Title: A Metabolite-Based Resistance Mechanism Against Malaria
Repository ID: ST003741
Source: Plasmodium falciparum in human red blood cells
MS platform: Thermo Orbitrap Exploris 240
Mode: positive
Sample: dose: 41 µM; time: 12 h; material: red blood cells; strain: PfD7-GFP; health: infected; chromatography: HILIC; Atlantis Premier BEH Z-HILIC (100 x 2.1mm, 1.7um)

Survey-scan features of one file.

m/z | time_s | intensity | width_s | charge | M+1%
70.064 | 581 | 1.4e5 | 10 | - | -
119.302 | 582 | 3.9e5 | 8 | - | -
243.105 | 582 | 3.3e5 | 9 | - | -
243.100 | 582 | 1.7e5 | 11 | - | -
132.102 | 583 | 5.1e5 | 20 | - | -
760.360 | 583 | 4.2e5 | 15 | - | -
846.842 | 583 | 2.9e5 | 11 | - | -
88.074 | 583 | 2.5e5 | 8 | - | -
79.590 | 583 | 1.9e5 | 8 | - | -
258.109 | 584 | 4.2e5 | 11 | - | -
295.025 | 584 | 2.6e5 | 17 | - | -
131.118 | 584 | 2.4e5 | 69 | - | -
239.057 | 585 | 5.3e5 | 12 | - | -
740.283 | 585 | 4.3e5 | 15 | - | -
88.075 | 585 | 3.1e5 | 159 | - | -
734.277 | 586 | 5.9e5 | 13 | - | -
864.821 | 586 | 2.5e5 | 4 | - | -
536.121 | 586 | 1.9e5 | 5 | - | -
746.270 | 587 | 4.5e5 | 4 | - | -
539.117 | 587 | 3.7e5 | 16 | - | -
64.016 | 587 | 2.1e5 | 6 | - | -
756.259 | 587 | 1.8e5 | 4 | - | -
502.185 | 587 | 1.5e5 | 4 | - | -
522.262 | 587 | 1.1e5 | 5 | - | -
618.737 | 587 | 3.4e5 | 4 | - | -
79.021 | 587 | 1.5e5 | 240 | - | -
305.303 | 588 | 2.7e5 | 334 | - | -
247.128 | 588 | 2.5e5 | 6 | - | -
102.128 | 588 | 2.4e5 | 7 | - | -
195.122 | 588 | 2.3e5 | 4 | - | -
194.117 | 588 | 2.2e5 | 5 | - | -
537.142 | 588 | 1.5e5 | 4 | - | -
384.263 | 588 | 1.1e5 | 3 | - | -
262.085 | 588 | 1.1e5 | 3 | - | -
166.086 | 588 | 8.8e4 | 310 | - | -
521.168 | 589 | 2.4e5 | 5 | - | -
76.039 | 589 | 2.3e5 | 6 | - | -
298.154 | 589 | 1.5e5 | 5 | - | -
113.107 | 590 | 5.7e5 | 7 | - | -
299.043 | 590 | 1.9e5 | 6 | - | -
132.077 | 590 | 9.4e4 | 13 | - | -
406.131 | 591 | 1.1e5 | 7 | - | -
145.170 | 591 | 7.2e4 | 114 | - | -
184.985 | 592 | 4.2e5 | 7 | - | -
115.123 | 592 | 4.1e5 | 17 | - | -
279.686 | 592 | 1.7e5 | 14 | - | -
167.154 | 593 | 1.7e5 | 273 | - | -
117.138 | 593 | 1.0e5 | 147 | - | -
368.219 | 593 | 7.1e4 | 6 | - | -
118.086 | 594 | 5.4e5 | 33 | - | -
194.117 | 594 | 4.6e5 | 8 | - | -
203.223 | 594 | 3.1e5 | 34 | 1 | 13
129.102 | 594 | 2.3e5 | 38 | - | -
312.191 | 594 | 8.7e4 | 6 | - | -
76.039 | 595 | 3.0e5 | 8 | - | -
154.134 | 595 | 2.2e5 | 12 | 1 | 13
90.055 | 595 | 2.2e5 | 11 | - | -
147.072 | 596 | 1.1e5 | 4 | - | -
162.112 | 596 | 9.0e4 | 17 | - | -
69.045 | 596 | 7.7e4 | 293 | - | -
472.240 | 597 | 1.0e5 | 9 | - | -
184.985 | 598 | 3.8e5 | 5 | - | -
245.993 | 598 | 8.1e4 | 12 | - | -
74.094 | 598 | 7.0e4 | 4 | - | -
148.073 | 599 | 2.3e5 | 5 | - | -
514.107 | 599 | 9.1e4 | 9 | - | -
290.965 | 600 | 1.1e5 | 10 | - | -
262.128 | 600 | 9.4e4 | 7 | - | -
234.121 | 600 | 8.9e4 | 10 | - | -
385.175 | 600 | 4.2e5 | 9 | 1 | 17
194.117 | 600 | 3.8e5 | 4 | - | -
315.127 | 600 | 2.7e5 | 7 | 1 | 8
101.071 | 600 | 2.6e5 | 8 | - | -
152.032 | 600 | 2.1e5 | 7 | - | -
337.109 | 600 | 1.4e5 | 8 | - | -
167.021 | 600 | 1.1e5 | 8 | - | -
492.126 | 600 | 9.0e4 | 8 | 1 | 24
293.084 | 600 | 8.7e4 | 8 | - | -
346.057 | 600 | 7.6e4 | 11 | - | -
225.126 | 601 | 4.6e5 | 10 | 1 | 12
151.048 | 601 | 2.2e5 | 8 | - | -
252.144 | 601 | 1.9e5 | 13 | 1 | 14
495.134 | 601 | 1.3e5 | 7 | 1 | 19
331.092 | 601 | 9.8e4 | 9 | - | -
293.145 | 601 | 9.2e4 | 7 | - | -
244.022 | 601 | 8.5e4 | 12 | - | -
505.160 | 601 | 7.7e4 | 9 | - | -
890.823 | 601 | 7.3e4 | 6 | - | -
207.014 | 602 | 2.6e5 | 13 | 1 | 7
371.047 | 602 | 1.7e5 | 10 | - | -
359.091 | 602 | 1.5e5 | 12 | 1 | 20
349.065 | 602 | 1.4e5 | 10 | - | -
477.161 | 602 | 1.3e5 | 6 | - | -
250.095 | 602 | 1.1e5 | 12 | - | -
527.142 | 602 | 8.5e4 | 10 | - | -
373.042 | 602 | 6.9e4 | 10 | - | -
125.071 | 602 | 6.5e4 | 285 | - | -
247.108 | 603 | 3.4e5 | 14 | 1 | 14
217.104 | 604 | 8.7e4 | 76 | - | -
102.128 | 606 | 3.1e5 | 69 | - | -
